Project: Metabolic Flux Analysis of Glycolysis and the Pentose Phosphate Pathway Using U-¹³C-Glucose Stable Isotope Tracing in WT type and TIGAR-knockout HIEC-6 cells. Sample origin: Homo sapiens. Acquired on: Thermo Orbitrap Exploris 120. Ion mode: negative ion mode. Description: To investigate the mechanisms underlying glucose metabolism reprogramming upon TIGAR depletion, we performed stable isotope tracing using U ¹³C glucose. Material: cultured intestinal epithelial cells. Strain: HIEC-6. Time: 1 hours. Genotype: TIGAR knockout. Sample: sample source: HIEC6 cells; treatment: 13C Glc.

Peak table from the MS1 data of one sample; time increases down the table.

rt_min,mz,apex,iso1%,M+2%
0.53,285.2072,2.1e5,-,-
0.53,201.1496,5.2e5,14,-
0.53,603.3499,3.7e5,-,-
0.53,558.3334,2.7e5,33,31
0.53,273.1343,2.4e5,-,-
0.53,909.5501,1.9e5,-,-
0.54,526.2576,1.5e6,31,-
0.54,141.0169,1.1e6,-,-
0.54,129.0557,8.8e5,-,-
0.54,297.1344,8.5e5,17,-
0.54,555.2729,7.0e5,31,-
0.54,556.3177,2.6e5,-,-
0.54,662.3653,1.9e5,40,-
0.54,638.2767,1.9e5,30,-
0.54,136.8917,1.3e6,-,-
0.54,626.3463,8.3e5,36,-
0.54,508.3409,7.4e5,31,-
0.54,628.3625,6.4e5,35,-
0.54,329.2334,5.8e5,24,-
0.54,480.2732,5.8e5,25,-
0.54,135.8948,5.3e5,-,-
0.54,884.5376,5.2e5,-,-
0.54,155.1078,5.1e5,-,-
0.54,604.3627,4.8e5,37,-
0.54,201.1132,3.8e5,-,-
0.54,509.2884,3.8e5,25,-
0.54,563.3466,2.5e5,38,-
0.54,664.3813,2.3e5,38,-
0.54,215.1653,2.2e5,-,-
0.54,125.0972,2.0e5,-,-
0.55,602.3465,1.4e6,-,-
0.55,506.3252,7.2e5,34,-
0.55,568.3621,5.9e5,39,-
0.55,537.3311,5.2e5,26,-
0.55,225.1496,5.2e5,17,-
0.55,540.3307,4.7e5,26,-
0.55,530.3013,3.9e5,26,37
0.55,566.3463,3.4e5,35,-
0.55,636.3495,3.4e5,33,-
0.55,565.3623,2.9e5,42,-
0.55,243.1601,2.8e5,-,-
0.55,353.0698,2.7e5,-,-
0.55,287.2228,2.3e5,-,-
0.55,335.1477,2.2e5,-,-
0.55,612.2612,2.1e5,59,-
0.55,256.1918,2.0e5,-,-
0.55,583.3595,2.0e5,-,-
0.55,557.3206,1.8e5,-,-
0.55,552.3308,1.6e6,25,-
0.55,526.2943,1.3e6,27,-
0.55,436.2833,1.3e6,26,-
0.55,211.1340,1.1e6,13,-
0.55,464.3147,8.9e5,24,-
0.55,401.0878,7.8e5,23,-
0.55,462.2990,7.8e5,30,-
0.55,197.1183,6.6e5,-,-
0.55,578.3464,6.1e5,34,-
0.55,229.1445,3.6e5,-,-
0.55,241.1446,3.4e5,-,-
0.55,349.1059,2.8e5,-,-
0.55,600.3310,2.7e5,43,-
0.55,502.2943,2.7e5,36,-
0.55,167.1077,2.7e5,-,-
0.55,149.0608,2.7e5,-,-
0.55,255.1602,2.6e5,-,-
0.55,223.1340,2.4e5,-,-
0.55,435.2517,2.2e5,-,-
0.55,133.0659,2.2e5,-,-
0.55,258.9722,2.0e5,-,-
0.55,94.0298,2.0e5,-,-
0.55,227.1289,2.0e5,-,-
0.55,257.1759,1.9e5,-,-
0.55,267.1602,1.9e5,-,-
0.55,183.1027,1.9e5,-,-
0.55,237.1496,1.8e5,-,-
0.56,185.1183,1.8e6,15,-
0.56,498.2627,8.5e5,28,-
0.56,452.2783,7.1e5,21,-
0.56,285.1262,6.7e5,20,-
0.56,526.3144,5.5e5,26,53
0.56,172.9914,5.4e5,-,-
0.56,365.1176,4.6e5,-,-
0.56,165.0557,4.0e5,-,-
0.56,287.1401,3.9e5,-,-
0.56,205.0506,3.4e5,-,-
0.56,514.3247,2.5e5,-,-
0.56,450.2627,2.2e5,-,-
0.56,100.9336,2.0e5,-,-
0.56,129.0921,2.0e5,-,-
0.56,540.3669,2.0e5,-,-
0.56,221.0819,1.8e5,-,-
0.56,487.3058,1.8e5,-,-
0.56,161.0972,1.7e5,-,-
0.56,476.2781,1.7e5,-,-
0.56,329.1905,9.5e5,13,-
0.56,134.0472,7.9e5,-,-
0.56,173.1183,6.8e5,-,-
0.56,193.0974,6.1e5,-,-
0.56,296.0823,2.9e5,-,-
0.56,163.0764,2.8e5,-,-
